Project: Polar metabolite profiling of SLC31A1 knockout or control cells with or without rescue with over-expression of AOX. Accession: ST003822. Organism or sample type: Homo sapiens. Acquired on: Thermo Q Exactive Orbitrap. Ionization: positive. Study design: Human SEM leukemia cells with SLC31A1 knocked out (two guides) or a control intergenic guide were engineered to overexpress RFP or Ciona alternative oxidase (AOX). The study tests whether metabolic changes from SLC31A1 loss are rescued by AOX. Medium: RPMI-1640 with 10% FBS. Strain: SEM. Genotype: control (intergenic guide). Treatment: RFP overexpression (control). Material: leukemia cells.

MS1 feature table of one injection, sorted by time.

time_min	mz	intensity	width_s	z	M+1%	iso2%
9.36	317.082	2.1e5	10	-	-	-
9.36	574.159	1.5e5	12	-	-	-
9.36	146.165	1.5e5	37	-	-	-
9.36	479.130	1.1e5	6	-	-	-
9.36	75.031	1.1e5	12	-	-	-
9.36	143.154	1.0e5	98	-	-	-
9.36	130.061	1.0e5	6	-	-	-
9.36	177.090	8.7e4	7	-	-	-
9.36	274.103	8.6e4	16	-	-	-
9.36	484.129	6.9e4	7	-	-	-
9.36	82.065	6.8e4	10	-	-	-
9.36	348.099	6.5e4	7	-	-	-
9.36	382.096	5.4e4	6	-	-	-
9.39	85.028	3.3e5	10	-	-	-
9.39	172.060	2.9e5	15	-	-	-
9.39	238.045	2.8e5	7	-	-	-
9.39	295.112	2.2e5	10	-	-	-
9.39	153.071	1.6e5	12	-	-	-
9.39	530.172	1.2e5	10	-	-	-
9.39	226.038	1.0e5	9	-	-	-
9.39	542.136	9.1e4	10	-	-	-
9.41	475.047	2.3e5	9	-	-	-
9.41	602.155	1.8e5	12	-	-	-
9.41	89.055	1.3e5	12	-	-	-
9.41	227.103	1.1e5	13	-	-	-
9.41	610.136	7.2e4	10	-	-	-
9.41	134.118	7.2e4	15	-	-	-
9.41	400.080	7.1e4	6	-	-	-
9.44	537.042	2.7e5	22	-	-	-
9.44	125.071	2.6e5	178	-	-	-
9.44	436.107	1.4e5	19	-	-	-
9.44	148.074	1.3e5	10	-	-	-
9.44	538.136	1.2e5	12	-	-	-
9.44	138.055	8.4e4	22	-	-	-
9.46	642.136	1.3e5	9	-	-	-
9.46	393.289	6.0e4	9	-	-	-
9.49	399.128	3.3e5	9	-	-	-
9.49	516.152	2.8e5	15	-	-	-
9.49	438.094	2.2e5	22	-	-	-
9.49	531.137	1.3e5	9	-	-	-
9.51	389.120	3.4e5	12	-	-	-
9.51	80.973	3.2e5	13	-	-	-
9.51	222.029	3.1e5	16	-	-	-
9.51	71.072	2.4e5	7	-	-	-
9.51	550.206	2.2e5	6	-	-	-
9.51	115.123	1.2e5	159	-	-	-
9.51	403.029	9.9e4	13	-	-	-
9.53	395.159	1.2e5	19	-	-	-
9.56	88.039	3.1e5	13	-	-	-
9.56	871.193	2.5e5	10	-	-	-
9.56	263.049	2.0e5	18	-	-	-
9.56	321.053	1.7e5	19	-	-	-
9.56	122.096	1.6e5	88	-	-	-
9.58	76.458	1.9e5	7	-	-	-
9.58	151.097	1.1e5	264	-	-	-
9.58	144.138	1.0e5	467	-	-	-
9.61	71.073	2.9e5	9	-	-	-
9.61	477.081	2.6e5	44	-	-	-
9.61	113.071	1.1e5	12	-	-	-
9.61	435.092	9.9e4	22	-	-	-
9.63	166.026	4.0e5	21	-	-	-
9.63	463.088	3.3e5	15	-	-	-
9.63	187.080	2.4e5	16	-	-	-
9.63	306.074	2.0e5	13	-	-	-
9.63	711.114	1.8e5	13	-	-	-
9.63	462.092	1.1e5	10	-	-	-
9.63	96.044	1.1e5	74	-	-	-
9.63	345.104	9.5e4	21	-	-	-
9.66	184.056	3.7e5	21	-	-	-
9.66	111.055	2.1e5	150	-	-	-
9.66	321.044	2.0e5	18	-	-	-
9.66	102.128	1.8e5	156	-	-	-
9.66	186.052	1.6e5	18	-	-	-
9.66	140.011	1.3e5	24	-	-	-
9.66	376.025	1.1e5	10	-	-	-
9.66	298.096	1.1e5	22	-	-	-
9.66	269.099	1.1e5	182	-	-	-
9.66	369.118	9.6e4	18	-	-	-
9.66	252.107	8.8e4	16	-	-	-
9.66	425.043	6.3e4	13	-	-	-
9.68	184.102	2.6e5	15	-	-	-
9.68	692.135	1.4e5	13	-	-	-
9.68	574.159	1.3e5	37	-	-	-
9.68	251.185	1.2e5	421	-	-	-
9.68	543.026	1.1e5	7	-	-	-
9.68	412.107	1.1e5	13	-	-	-
9.68	126.003	9.8e4	22	-	-	-
9.68	160.060	8.8e4	100	-	-	-
9.71	238.092	1.1e5	15	-	-	-
9.71	540.156	5.8e4	13	-	-	-
9.73	184.099	3.5e5	10	-	-	-
9.73	184.050	2.1e5	12	-	-	-
9.73	71.073	2.0e5	9	-	-	-
9.73	558.164	2.0e5	15	-	-	-
9.73	378.067	1.1e5	7	-	-	-
9.73	184.032	7.0e4	22	-	-	-
9.73	84.064	5.6e4	15	-	-	-
9.76	130.055	1.4e5	13	-	-	-
9.76	336.139	1.3e5	10	-	-	-
9.76	356.086	1.0e5	7	-	-	-
9.76	230.140	8.9e4	63	-	-	-
9.76	85.028	8.4e4	24	-	-	-
9.76	228.232	8.1e4	9	-	-	-
9.76	155.045	7.6e4	85	-	-	-
9.76	556.148	7.5e4	48	-	-	-
9.76	194.085	7.0e4	18	-	-	-
9.76	423.112	6.3e4	19	-	-	-
9.78	932.095	3.4e5	13	1	33	-
9.78	212.055	3.3e5	16	-	-	-
9.78	331.065	1.6e5	16	-	-	-
9.78	190.108	1.2e5	357	-	-	-
9.78	602.155	1.2e5	25	-	-	-
9.78	436.107	1.1e5	100	-	-	-
9.78	156.029	1.0e5	30	-	-	-
9.78	128.034	9.7e4	27	-	-	-
9.78	327.070	9.2e4	30	-	-	-
9.78	164.055	8.3e4	12	-	-	-
9.78	482.150	8.1e4	12	-	-	-
9.78	159.186	6.9e4	48	-	-	-
9.78	600.049	6.1e4	7	-	-	-
9.80	308.097	2.4e5	13	-	-	-
9.80	128.143	1.8e5	60	-	-	-
9.80	277.055	1.6e5	22	-	-	-
9.80	80.973	1.4e5	13	-	-	-
9.80	279.159	1.3e5	52	-	-	-
9.80	320.060	1.3e5	21	-	-	-
9.80	633.079	1.2e5	10	-	-	-
9.80	182.045	1.1e5	13	-	-	-
9.80	213.160	1.0e5	30	-	-	-
9.80	364.123	9.6e4	12	-	-	-
9.80	362.107	9.1e4	30	-	-	-
9.80	194.044	9.0e4	13	-	-	-
9.80	965.092	8.6e4	7	-	-	-
9.80	97.027	8.0e4	16	-	-	-
9.80	124.039	7.9e4	86	-	-	-
9.80	174.076	7.2e4	63	-	-	-
9.80	461.358	6.4e4	48	-	-	-
9.80	455.121	5.9e4	27	-	-	-
9.80	114.055	5.6e4	18	-	-	-
9.80	136.039	5.0e4	34	-	-	-
9.80	137.059	4.9e4	21	-	-	-
9.83	166.063	2.5e5	15	-	-	-
9.83	380.117	1.4e5	65	-	-	-
9.83	154.050	9.5e4	21	-	-	-
9.83	378.102	8.9e4	83	-	-	-
9.83	242.066	8.6e4	39	-	-	-
9.83	410.072	6.3e4	15	-	-	-
9.83	95.006	5.7e4	7	-	-	-
9.83	154.045	3.8e4	12	-	-	-
9.85	184.142	3.1e5	10	-	-	-
9.85	97.028	1.8e5	15	-	-	-
9.85	357.080	1.7e5	80	-	-	-
9.85	220.082	1.5e5	25	-	-	-
9.85	509.042	1.5e5	15	-	-	-
9.85	450.005	1.4e5	16	-	-	-
9.85	235.056	1.2e5	21	-	-	-
9.85	178.123	9.7e4	81	-	-	-
9.85	205.191	7.3e4	48	-	-	-
9.85	494.150	7.2e4	9	-	-	-
9.85	321.081	5.6e4	18	-	-	-
9.85	253.067	5.1e4	7	-	-	-
9.85	149.117	5.0e4	12	-	-	-
9.85	256.030	4.9e4	13	-	-	-
9.88	472.129	3.5e5	117	1	26	-
9.88	877.039	2.4e5	13	1	20	-
9.88	660.041	2.3e5	10	1	38	-
9.88	752.063	1.9e5	9	-	-	-
9.88	405.008	1.7e5	13	-	-	-
9.88	320.107	1.6e5	18	-	-	-
9.88	245.065	1.5e5	71	-	-	-
9.88	489.114	1.4e5	10	-	-	-
9.88	262.092	9.0e4	25	-	-	-
9.88	172.061	8.7e4	28	-	-	-
9.88	329.086	8.3e4	21	-	-	-
9.88	113.023	8.0e4	24	-	-	-
9.88	167.078	7.2e4	15	-	-	-
9.88	224.055	6.4e4	9	-	-	-
9.88	265.103	6.3e4	73	-	-	-
9.88	107.008	6.1e4	9	-	-	-
9.88	150.055	5.4e4	19	-	-	-
9.88	123.080	5.0e4	13	-	-	-
9.88	374.107	4.8e4	38	-	-	-
9.88	110.060	4.8e4	12	-	-	-
9.88	196.060	4.6e4	21	-	-	-
9.90	347.096	3.4e5	15	-	-	-
9.90	112.039	3.2e5	30	-	-	-
9.90	174.040	3.0e5	22	-	-	-
9.90	205.082	2.5e5	12	-	-	-
9.90	428.065	2.0e5	13	-	-	-
9.90	428.082	1.7e5	21	-	-	-
9.90	247.093	1.5e5	9	-	-	-
9.90	167.068	1.4e5	12	-	-	-
9.90	446.093	1.1e5	13	-	-	-
9.90	338.119	8.9e4	12	-	-	-
9.90	350.107	8.6e4	62	-	-	-
9.90	396.112	8.2e4	88	-	-	-
9.90	791.148	7.4e4	10	-	-	-
9.90	250.988	6.1e4	200	-	-	-
9.90	755.133	5.3e4	9	-	-	-
9.90	384.093	5.2e4	10	-	-	-
